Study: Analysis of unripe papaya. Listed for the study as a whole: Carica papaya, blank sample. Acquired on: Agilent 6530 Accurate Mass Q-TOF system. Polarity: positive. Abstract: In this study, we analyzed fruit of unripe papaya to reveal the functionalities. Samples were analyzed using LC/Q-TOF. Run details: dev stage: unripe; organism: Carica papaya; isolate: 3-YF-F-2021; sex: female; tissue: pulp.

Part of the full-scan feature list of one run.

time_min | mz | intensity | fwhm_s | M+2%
2.00 | 262.078 | 6.9e3 | 6 | -
2.00 | 144.065 | 4.8e3 | 14 | -
2.00 | 168.064 | 4.2e3 | 7 | -
2.01 | 198.096 | 4.1e4 | 8 | -
2.01 | 204.085 | 1.7e4 | 7 | -
2.01 | 271.080 | 1.2e4 | 5 | -
2.01 | 342.138 | 8.7e3 | 4 | -
2.01 | 280.102 | 5.2e3 | 3 | -
2.01 | 325.111 | 6.9e4 | 6 | -
2.01 | 289.087 | 2.4e4 | 6 | -
2.01 | 97.028 | 1.2e4 | 7 | -
2.01 | 128.043 | 6.0e3 | 6 | -
2.02 | 261.071 | 5.5e4 | 6 | -
2.02 | 163.059 | 3.3e4 | 7 | -
2.02 | 203.052 | 7.8e3 | 7 | -
2.02 | 283.094 | 5.0e3 | 1 | -
2.02 | 109.028 | 4.8e3 | 7 | -
2.02 | 253.070 | 4.7e3 | 4 | -
2.02 | 360.149 | 1.4e5 | 6 | 6
2.02 | 85.029 | 3.5e4 | 8 | -
2.02 | 362.096 | 1.0e4 | 8 | -
2.02 | 541.140 | 9.1e3 | 6 | -
2.02 | 354.608 | 8.3e3 | 7 | -
2.02 | 370.082 | 6.5e3 | 6 | -
2.02 | 205.114 | 6.0e3 | 1 | -
2.02 | 243.062 | 5.1e3 | 6 | -
2.02 | 138.054 | 6.3e5 | 5 | 1
2.02 | 127.038 | 8.4e4 | 7 | -
2.02 | 180.086 | 6.2e4 | 7 | 3
2.02 | 343.123 | 1.7e4 | 6 | -
2.02 | 177.061 | 1.5e4 | 5 | 5
2.02 | 69.034 | 1.4e4 | 6 | -
2.02 | 307.101 | 7.8e3 | 6 | -
2.02 | 186.075 | 5.2e3 | 10 | -
2.02 | 161.092 | 4.8e3 | 4 | -
2.02 | 363.111 | 4.5e3 | 11 | -
2.03 | 160.095 | 1.1e4 | 5 | -
2.03 | 99.044 | 8.4e3 | 7 | -
2.03 | 805.177 | 5.6e3 | 7 | 33
2.03 | 115.039 | 5.4e3 | 8 | -
2.03 | 243.059 | 4.7e3 | 3 | -
2.03 | 146.052 | 5.9e3 | 7 | -
2.04 | 273.083 | 2.7e4 | 6 | -
2.04 | 354.107 | 2.0e4 | 7 | -
2.04 | 116.070 | 1.2e5 | 5 | -
2.05 | 282.088 | 2.5e4 | 6 | -
2.05 | 325.038 | 4.6e3 | 4 | -
2.05 | 625.148 | 4.4e3 | 8 | -
2.05 | 273.582 | 1.0e4 | 10 | -
2.05 | 922.010 | 3.2e4 | 1 | -
2.05 | 281.070 | 1.1e4 | 10 | -
2.05 | 121.051 | 9.5e3 | 1 | -
2.06 | 283.094 | 6.1e3 | 2 | -
2.06 | 363.116 | 4.4e3 | 2 | -
2.07 | 337.161 | 3.6e5 | 8 | -
2.07 | 278.122 | 1.5e4 | 9 | -
2.07 | 274.082 | 6.6e3 | 5 | -
2.07 | 301.140 | 5.4e3 | 10 | -
2.07 | 112.076 | 3.5e4 | 6 | -
2.07 | 70.066 | 2.9e4 | 6 | -
2.07 | 192.055 | 1.9e4 | 8 | -
2.07 | 349.207 | 1.4e4 | 5 | -
2.07 | 385.092 | 4.5e3 | 10 | 18
2.08 | 175.107 | 1.2e6 | 5 | 1
2.08 | 134.080 | 1.2e4 | 4 | -
2.08 | 348.070 | 6.9e3 | 8 | -
2.08 | 338.163 | 4.9e4 | 8 | -
2.08 | 200.045 | 1.1e4 | 11 | -
2.08 | 253.118 | 8.8e3 | 9 | -
2.08 | 301.137 | 5.1e3 | 6 | -
2.09 | 129.101 | 1.2e4 | 6 | -
2.09 | 294.173 | 9.0e3 | 5 | -
2.09 | 319.149 | 3.6e4 | 8 | 3
2.09 | 213.062 | 4.7e3 | 6 | -
2.09 | 158.082 | 4.4e3 | 5 | -
2.10 | 131.118 | 6.5e4 | 5 | -
2.10 | 114.091 | 1.3e4 | 5 | -
2.10 | 193.056 | 4.5e3 | 7 | -
2.10 | 183.050 | 1.1e4 | 13 | -
2.11 | 293.170 | 6.2e4 | 7 | -
2.15 | 296.133 | 3.5e4 | 7 | -
2.16 | 150.077 | 1.4e4 | 4 | -
2.16 | 193.067 | 5.4e3 | 5 | -
2.16 | 297.135 | 4.7e3 | 5 | -
2.16 | 481.072 | 4.7e3 | 11 | -
2.16 | 219.025 | 4.7e3 | 6 | -
2.17 | 296.131 | 3.7e4 | 4 | -
2.17 | 307.147 | 1.2e4 | 3 | -
2.17 | 143.026 | 4.3e3 | 5 | -
2.18 | 174.075 | 1.9e4 | 4 | -
2.18 | 295.111 | 1.4e4 | 19 | -
2.18 | 277.101 | 4.4e3 | 13 | -
2.18 | 224.077 | 5.7e3 | 11 | -
2.19 | 242.086 | 1.0e4 | 8 | -
2.19 | 309.127 | 8.1e3 | 4 | -
2.19 | 189.038 | 5.5e3 | 36 | -
2.20 | 266.122 | 2.2e4 | 5 | -
2.20 | 249.045 | 7.2e3 | 4 | -
2.21 | 263.018 | 6.6e3 | 2 | -
2.22 | 127.068 | 5.6e3 | 4 | -
2.22 | 132.101 | 4.4e3 | 3 | -
2.22 | 110.009 | 4.3e3 | 7 | -
2.23 | 141.958 | 6.1e3 | 9 | -
2.25 | 368.154 | 4.6e3 | 6 | -
2.26 | 280.138 | 3.4e5 | 4 | 2
2.26 | 216.121 | 1.5e4 | 4 | -
2.26 | 307.081 | 5.7e3 | 5 | -
2.27 | 262.127 | 9.3e4 | 5 | -
2.27 | 189.122 | 1.4e4 | 5 | -
2.27 | 177.034 | 8.8e3 | 4 | -
2.27 | 369.009 | 6.3e3 | 7 | -
2.27 | 244.122 | 4.4e3 | 2 | -
2.27 | 471.078 | 4.4e3 | 5 | -
2.27 | 118.086 | 1.5e5 | 4 | 1
2.27 | 130.086 | 9.2e3 | 4 | -
2.27 | 261.072 | 8.6e3 | 11 | -
2.27 | 351.174 | 4.6e3 | 7 | -
2.27 | 144.100 | 4.5e3 | 3 | -
2.27 | 238.086 | 4.3e3 | 1 | -
2.27 | 72.081 | 5.4e4 | 4 | -
2.27 | 256.126 | 2.5e4 | 4 | -
2.27 | 200.126 | 1.5e4 | 3 | -
2.27 | 310.096 | 8.9e3 | 3 | -
2.27 | 242.136 | 8.9e3 | 4 | -
2.27 | 146.092 | 6.5e3 | 4 | -
2.27 | 268.084 | 6.3e3 | 3 | -
2.27 | 218.136 | 5.6e3 | 4 | -
2.27 | 294.117 | 4.4e3 | 5 | -
2.28 | 308.089 | 1.5e5 | 4 | -
2.28 | 309.097 | 1.9e4 | 2 | -
2.28 | 471.139 | 5.6e3 | 4 | -
2.28 | 250.126 | 5.6e3 | 5 | -
2.28 | 274.090 | 1.9e4 | 6 | -
2.28 | 314.090 | 1.4e4 | 3 | -
2.28 | 247.111 | 4.2e3 | 3 | -
2.29 | 356.153 | 7.9e3 | 4 | -
2.29 | 322.968 | 5.3e3 | 8 | -
2.29 | 470.141 | 2.5e4 | 5 | -
2.29 | 291.018 | 2.2e4 | 7 | 33
2.29 | 337.059 | 1.1e4 | 8 | -
2.29 | 321.960 | 1.0e4 | 8 | -
2.29 | 243.060 | 9.7e3 | 5 | -
2.29 | 229.973 | 8.2e3 | 20 | -
2.29 | 306.996 | 5.1e3 | 9 | -
2.30 | 226.142 | 5.8e4 | 5 | -
2.30 | 206.065 | 1.4e4 | 9 | -
2.32 | 177.028 | 4.5e3 | 2 | -
2.34 | 172.975 | 4.3e3 | 19 | -
2.35 | 256.111 | 5.1e3 | 2 | -
2.39 | 303.018 | 1.6e4 | 9 | 31
2.39 | 241.972 | 6.8e3 | 10 | -
2.41 | 210.024 | 9.2e3 | 8 | -
2.45 | 251.067 | 8.9e3 | 6 | -
2.49 | 210.028 | 4.8e3 | 2 | -
2.51 | 303.018 | 6.7e3 | 7 | -
2.52 | 152.020 | 4.4e3 | 6 | -
2.54 | 224.076 | 4.9e3 | 20 | -
2.56 | 127.070 | 7.4e3 | 28 | -
2.57 | 256.105 | 9.0e3 | 16 | -
2.59 | 203.050 | 4.8e3 | 35 | -
2.62 | 210.024 | 9.2e3 | 9 | 18
2.62 | 349.059 | 4.9e3 | 8 | 27
2.65 | 295.114 | 5.5e3 | 1 | -
2.69 | 158.965 | 5.6e3 | 13 | -
2.69 | 123.054 | 5.3e3 | 8 | -
2.73 | 141.958 | 9.5e3 | 16 | -
2.76 | 308.089 | 5.3e4 | 5 | -
2.76 | 110.009 | 5.8e3 | 15 | -
2.78 | 110.012 | 6.7e3 | 1 | -
2.79 | 226.141 | 9.5e3 | 4 | -
2.81 | 123.055 | 5.1e3 | 4 | -
2.81 | 274.090 | 8.1e3 | 4 | -
2.82 | 141.957 | 9.5e3 | 4 | -
2.82 | 158.964 | 5.7e3 | 3 | -
2.83 | 127.033 | 5.0e3 | 11 | -
2.83 | 127.071 | 7.2e3 | 10 | -
2.86 | 141.960 | 9.6e3 | 1 | -
2.87 | 158.964 | 5.6e3 | 2 | -
2.87 | 198.096 | 4.6e3 | 6 | -
2.87 | 180.085 | 4.9e3 | 5 | -
2.88 | 130.049 | 8.9e3 | 2 | -
2.90 | 127.076 | 6.2e3 | 2 | -
2.91 | 141.962 | 1.1e4 | 2 | -
2.91 | 141.958 | 9.5e3 | 3 | -
2.93 | 470.141 | 1.1e4 | 2 | -
2.96 | 226.151 | 9.4e4 | 2 | -
2.96 | 129.022 | 7.1e3 | 2 | -
2.97 | 130.058 | 2.6e4 | 3 | -
2.97 | 130.054 | 2.7e4 | 2 | -
2.97 | 344.144 | 2.2e4 | 2 | -
2.97 | 165.060 | 1.6e4 | 1 | -
2.97 | 210.067 | 8.9e3 | 2 | -
2.97 | 241.161 | 6.9e3 | 2 | -
2.97 | 268.112 | 5.9e3 | 2 | -
2.97 | 175.029 | 5.5e3 | 2 | -
2.98 | 202.150 | 8.8e4 | 2 | -
2.98 | 182.086 | 8.1e4 | 2 | -
2.98 | 136.079 | 1.3e4 | 2 | -
2.98 | 296.168 | 5.5e3 | 2 | -
2.98 | 288.073 | 5.3e3 | 2 | -
3.02 | 132.101 | 1.9e5 | 4 | 1
3.02 | 86.097 | 4.8e4 | 3 | -
3.03 | 261.104 | 5.5e3 | 4 | -
3.11 | 127.028 | 4.6e3 | 9 | -
3.11 | 922.010 | 4.0e4 | 1 | 3
3.12 | 121.051 | 8.4e3 | 1 | -
3.12 | 229.161 | 8.9e3 | 4 | -
3.14 | 228.159 | 5.1e4 | 5 | -
3.14 | 158.965 | 5.4e3 | 13 | -
3.20 | 127.029 | 4.6e3 | 7 | -
3.25 | 86.097 | 3.8e4 | 5 | -
3.26 | 132.102 | 1.9e5 | 5 | 1
3.26 | 182.030 | 6.4e3 | 4 | -
3.27 | 213.980 | 5.0e3 | 5 | -
3.37 | 228.159 | 2.4e4 | 6 | -
3.38 | 922.010 | 1.6e4 | 2 | -
3.38 | 121.051 | 4.7e3 | 2 | -
3.39 | 184.060 | 5.7e3 | 6 | -
3.43 | 151.035 | 4.6e3 | 27 | -
3.47 | 151.035 | 4.8e3 | 10 | -
3.50 | 127.027 | 5.1e3 | 18 | -
3.61 | 151.034 | 5.0e3 | 17 | -
3.61 | 127.024 | 5.1e3 | 1 | -
3.69 | 158.965 | 6.4e3 | 44 | -
3.88 | 141.958 | 1.1e4 | 65 | -
4.07 | 158.964 | 6.3e3 | 7 | -
4.16 | 922.010 | 3.0e4 | 1 | -
4.16 | 121.051 | 5.2e3 | 1 | -
4.82 | 328.137 | 6.9e3 | 33 | -
4.84 | 151.034 | 5.1e3 | 61 | -
5.23 | 127.071 | 7.5e3 | 139 | -
5.24 | 272.184 | 4.4e3 | 19 | -
5.28 | 158.964 | 6.9e3 | 111 | -
5.29 | 922.010 | 6.1e4 | 1 | 2
5.29 | 121.051 | 1.1e4 | 1 | -
5.32 | 127.025 | 5.8e3 | 103 | -
5.32 | 141.958 | 1.2e4 | 75 | -
5.39 | 127.024 | 6.2e3 | 52 | -
5.42 | 151.034 | 5.3e3 | 31 | -
5.52 | 166.085 | 5.7e4 | 12 | -
5.53 | 120.080 | 2.1e4 | 11 | -
5.67 | 158.966 | 6.4e3 | 2 | -
5.69 | 141.958 | 1.2e4 | 73 | -
5.90 | 922.010 | 1.2e4 | 3 | 6
6.03 | 922.010 | 7.2e3 | 4 | -
6.33 | 110.008 | 1.1e4 | 198 | -
6.33 | 127.072 | 7.9e3 | 73 | -
6.34 | 922.010 | 3.3e4 | 1 | -
6.34 | 121.051 | 1.1e4 | 1 | -
6.38 | 127.024 | 6.1e3 | 23 | -
6.42 | 151.035 | 5.6e3 | 68 | -
6.46 | 158.965 | 7.2e3 | 37 | -
6.94 | 127.071 | 7.6e3 | 237 | -
6.99 | 158.964 | 6.8e3 | 66 | -
7.08 | 151.034 | 6.2e3 | 66 | -
7.52 | 922.010 | 6.8e4 | 1 | -
7.52 | 121.051 | 1.3e4 | 1 | -
7.70 | 141.958 | 1.1e4 | 68 | -
7.72 | 158.963 | 6.2e3 | 3 | -
8.01 | 158.964 | 6.9e3 | 27 | -
8.62 | 151.034 | 6.2e3 | 108 | -
8.83 | 158.964 | 7.1e3 | 77 | -
8.89 | 141.957 | 1.2e4 | 105 | -
9.28 | 168.047 | 4.0e4 | 17 | -
9.28 | 330.099 | 9.4e3 | 16 | -
9.32 | 432.024 | 7.9e3 | 19 | -
9.66 | 125.986 | 4.4e3 | 311 | -
10.10 | 151.034 | 6.1e3 | 40 | -
10.18 | 141.958 | 1.2e4 | 63 | -
10.29 | 110.008 | 1.1e4 | 237 | -
10.35 | 158.964 | 7.0e3 | 63 | -
10.44 | 151.034 | 6.3e3 | 25 | -
10.50 | 127.024 | 6.8e3 | 237 | -
10.50 | 922.010 | 5.4e3 | 1 | -
10.63 | 151.035 | 6.2e3 | 15 | -
10.71 | 158.965 | 7.1e3 | 15 | -
10.73 | 127.024 | 6.9e3 | 28 | -
10.91 | 151.034 | 6.3e3 | 15 | -
10.91 | 158.964 | 7.4e3 | 7 | -
10.96 | 127.071 | 7.7e3 | 28 | -
10.98 | 415.043 | 5.4e3 | 1 | -
10.98 | 922.010 | 9.6e4 | 1 | 3
10.98 | 121.051 | 1.8e4 | 1 | -
11.03 | 158.965 | 7.2e3 | 22 | -
11.06 | 141.958 | 1.3e4 | 17 | -
11.13 | 127.023 | 6.9e3 | 92 | -
11.35 | 151.034 | 6.7e3 | 92 | -
11.38 | 141.957 | 1.2e4 | 75 | -
11.59 | 110.008 | 1.1e4 | 331 | -
11.70 | 158.964 | 7.8e3 | 169 | -
12.36 | 127.071 | 7.9e3 | 92 | -
12.58 | 151.035 | 6.0e3 | 82 | -
12.66 | 127.023 | 5.7e3 | 51 | -
12.70 | 141.958 | 9.6e3 | 71 | -
12.75 | 125.986 | 4.2e3 | 82 | -
12.81 | 384.246 | 4.3e3 | 7 | -
13.46 | 127.024 | 5.5e3 | 223 | -
13.55 | 418.248 | 6.5e4 | 2 | -
13.57 | 418.243 | 6.5e4 | 26 | -
13.64 | 298.095 | 5.2e4 | 7 | -
13.64 | 299.103 | 7.3e3 | 2 | -
13.65 | 299.098 | 8.2e3 | 8 | -
13.65 | 136.061 | 4.3e3 | 7 | -
13.77 | 205.096 | 1.7e4 | 7 | -
13.79 | 188.069 | 9.8e3 | 7 | -
13.79 | 434.237 | 5.9e3 | 14 | -
13.93 | 418.241 | 3.9e4 | 3 | -
13.94 | 141.958 | 7.1e3 | 203 | -
14.14 | 418.243 | 1.2e5 | 6 | -
14.33 | 418.242 | 4.7e5 | 7 | 4
14.34 | 256.190 | 8.6e3 | 7 | -
14.38 | 121.051 | 1.3e4 | 1 | -
14.38 | 922.010 | 1.0e5 | 1 | 3
14.74 | 419.250 | 5.2e3 | 4 | -
14.89 | 412.278 | 1.1e4 | 6 | 5
15.18 | 130.158 | 1.8e4 | 6 | -
15.35 | 272.184 | 9.0e3 | 7 | -
15.82 | 238.178 | 7.4e3 | 7 | -
15.83 | 256.189 | 8.1e5 | 7 | 2
15.98 | 151.035 | 4.8e3 | 125 | -
16.13 | 420.184 | 4.9e3 | 4 | -
16.15 | 388.252 | 6.3e3 | 7 | -
16.16 | 151.035 | 4.5e3 | 27 | -
16.20 | 372.201 | 1.3e4 | 5 | -
16.25 | 257.193 | 4.4e3 | 11 | -
16.33 | 238.069 | 5.9e3 | 5 | -
16.38 | 127.072 | 7.8e3 | 77 | -
16.49 | 256.189 | 1.0e4 | 11 | -
16.56 | 432.277 | 7.3e3 | 5 | -
16.77 | 110.009 | 8.1e3 | 40 | -
16.82 | 151.038 | 4.6e3 | 4 | -
16.87 | 151.036 | 4.8e3 | 21 | -
16.89 | 476.307 | 5.4e3 | 5 | -
17.11 | 258.205 | 6.4e3 | 3 | -
17.19 | 151.036 | 4.6e3 | 7 | -
17.24 | 110.007 | 8.5e3 | 2 | -
17.37 | 247.185 | 1.7e4 | 4 | -
17.46 | 476.354 | 2.7e4 | 5 | -
17.48 | 238.179 | 1.3e5 | 5 | -
17.48 | 475.351 | 8.5e4 | 5 | -
17.48 | 477.356 | 5.0e3 | 5 | -
17.64 | 238.178 | 9.7e3 | 4 | -
17.96 | 127.024 | 4.6e3 | 68 | -
18.01 | 141.958 | 5.4e3 | 62 | -
18.01 | 374.145 | 4.1e4 | 4 | 4
18.26 | 183.185 | 1.4e4 | 4 | -
18.27 | 270.205 | 3.4e4 | 5 | 2
18.34 | 127.024 | 4.6e3 | 141 | -
18.36 | 150.090 | 4.7e3 | 5 | -
18.39 | 239.188 | 6.6e3 | 4 | -
18.53 | 251.185 | 1.2e4 | 10 | -
18.53 | 354.175 | 7.5e3 | 5 | -
18.62 | 399.141 | 8.1e3 | 4 | -
18.83 | 182.190 | 1.1e4 | 11 | -
19.00 | 141.958 | 5.0e3 | 71 | -
19.03 | 403.260 | 6.3e3 | 5 | -
19.08 | 151.035 | 5.1e3 | 204 | -
19.28 | 149.045 | 4.9e3 | 96 | -
19.33 | 110.009 | 8.6e3 | 211 | -
19.41 | 922.010 | 4.6e4 | 3 | 4
19.60 | 180.159 | 5.5e3 | 17 | -
19.63 | 107.071 | 2.3e4 | 18 | -
19.64 | 89.060 | 1.0e4 | 17 | -
19.64 | 163.133 | 1.0e5 | 18 | -
19.65 | 101.096 | 4.9e3 | 17 | -
19.81 | 241.204 | 4.5e3 | 5 | -
19.91 | 410.201 | 5.3e3 | 4 | -
19.92 | 141.958 | 5.1e3 | 57 | -
19.93 | 127.072 | 9.0e3 | 210 | -
20.16 | 207.157 | 6.6e3 | 9 | -
20.63 | 141.957 | 4.7e3 | 13 | -
20.67 | 163.121 | 7.0e3 | 3 | -
20.68 | 127.064 | 7.8e3 | 3 | -
20.70 | 141.947 | 4.6e3 | 6 | -
20.80 | 151.034 | 4.9e3 | 19 | -
20.89 | 163.132 | 6.2e3 | 144 | -
20.95 | 127.023 | 4.7e3 | 329 | -
21.08 | 171.148 | 7.2e3 | 15 | -
21.10 | 186.220 | 1.4e4 | 8 | -
21.45 | 141.958 | 4.9e3 | 145 | -
21.63 | 110.008 | 8.3e3 | 328 | -
21.66 | 151.035 | 4.8e3 | 83 | -
22.04 | 188.200 | 1.1e4 | 5 | -
22.10 | 143.069 | 4.5e3 | 12 | -
22.12 | 175.096 | 4.5e3 | 12 | -
22.26 | 127.072 | 8.8e3 | 209 | -
22.43 | 922.010 | 8.6e4 | 1 | 3
22.43 | 121.051 | 1.1e4 | 1 | -
22.49 | 922.010 | 2.8e4 | 1 | -
22.49 | 121.051 | 1.2e4 | 1 | -
22.54 | 121.051 | 8.4e3 | 1 | -
22.60 | 922.010 | 9.2e3 | 1 | -
22.60 | 121.051 | 6.7e3 | 1 | -
22.65 | 922.010 | 8.0e3 | 1 | -
22.65 | 121.051 | 7.5e3 | 1 | -
22.70 | 121.051 | 8.5e3 | 1 | -
22.84 | 922.010 | 9.1e3 | 1 | -
22.84 | 121.051 | 5.3e3 | 1 | -
22.91 | 244.191 | 8.4e3 | 3 | -
22.91 | 226.180 | 5.7e3 | 5 | -
